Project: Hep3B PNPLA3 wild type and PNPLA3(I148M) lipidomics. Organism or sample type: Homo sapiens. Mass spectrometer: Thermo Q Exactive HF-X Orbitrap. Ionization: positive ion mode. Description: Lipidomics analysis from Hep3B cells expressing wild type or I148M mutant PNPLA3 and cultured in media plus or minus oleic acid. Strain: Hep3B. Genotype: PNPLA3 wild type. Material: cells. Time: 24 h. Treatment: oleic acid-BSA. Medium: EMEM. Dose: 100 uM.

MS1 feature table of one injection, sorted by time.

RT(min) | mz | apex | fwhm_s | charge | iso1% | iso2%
15.15 | 703.655 | 6.9e5 | 53 | - | - | -
15.15 | 644.330 | 6.4e5 | 7 | - | - | -
15.15 | 756.590 | 5.6e5 | 11 | - | - | -
15.17 | 265.253 | 3.4e6 | 8 | 1 | 18 | -
15.17 | 694.598 | 1.3e6 | 8 | 1 | 44 | -
15.17 | 214.458 | 1.2e6 | 10 | - | - | -
15.17 | 247.242 | 1.1e6 | 8 | - | - | -
15.17 | 689.522 | 8.7e5 | 7 | - | - | -
15.17 | 638.275 | 6.3e5 | 7 | - | - | -
15.17 | 1301.019 | 5.9e5 | 8 | 1 | 85 | -
15.17 | 1248.094 | 5.5e5 | 6 | - | - | -
15.18 | 526.431 | 2.1e6 | 317 | - | - | -
15.18 | 665.582 | 1.6e6 | 5 | - | - | -
15.18 | 633.881 | 1.4e6 | 7 | - | - | -
15.18 | 711.514 | 1.3e6 | 9 | 1 | 45 | -
15.18 | 556.442 | 1.3e6 | 300 | - | - | -
15.18 | 628.500 | 1.2e6 | 312 | - | - | -
15.18 | 681.484 | 7.3e5 | 55 | - | - | -
15.20 | 274.274 | 2.7e6 | 58 | 1 | 19 | -
15.20 | 1280.039 | 2.1e6 | 7 | 1 | 70 | 40
15.20 | 705.497 | 2.0e6 | 8 | 1 | 57 | -
15.20 | 668.617 | 1.2e6 | 56 | - | - | -
15.20 | 214.454 | 7.1e5 | 7 | - | - | -
15.20 | 634.873 | 6.2e5 | 7 | - | - | -
15.20 | 665.460 | 5.5e5 | 16 | - | - | -
15.22 | 645.544 | 7.7e6 | 4 | 1 | 44 | 11
15.22 | 1283.112 | 2.5e6 | 5 | 1 | 116 | 44
15.22 | 287.237 | 1.4e6 | 5 | - | - | -
15.22 | 704.557 | 9.6e5 | 6 | 1 | 41 | -
15.22 | 269.226 | 8.5e5 | 5 | - | - | -
15.22 | 903.820 | 6.1e5 | 55 | - | - | -
15.22 | 302.305 | 5.8e5 | 36 | - | - | -
15.22 | 239.149 | 5.3e5 | 56 | - | - | -
15.22 | 850.785 | 5.2e5 | 16 | - | - | -
15.23 | 1288.065 | 4.3e6 | 6 | 1 | 84 | 40
15.23 | 972.734 | 3.5e6 | 6 | 1 | 54 | 23
15.23 | 361.274 | 2.5e6 | 6 | 1 | 30 | -
15.23 | 627.533 | 1.2e6 | 4 | - | - | -
15.23 | 876.802 | 9.3e5 | 12 | 1 | 67 | -
15.23 | 688.521 | 8.5e5 | 107 | - | - | -
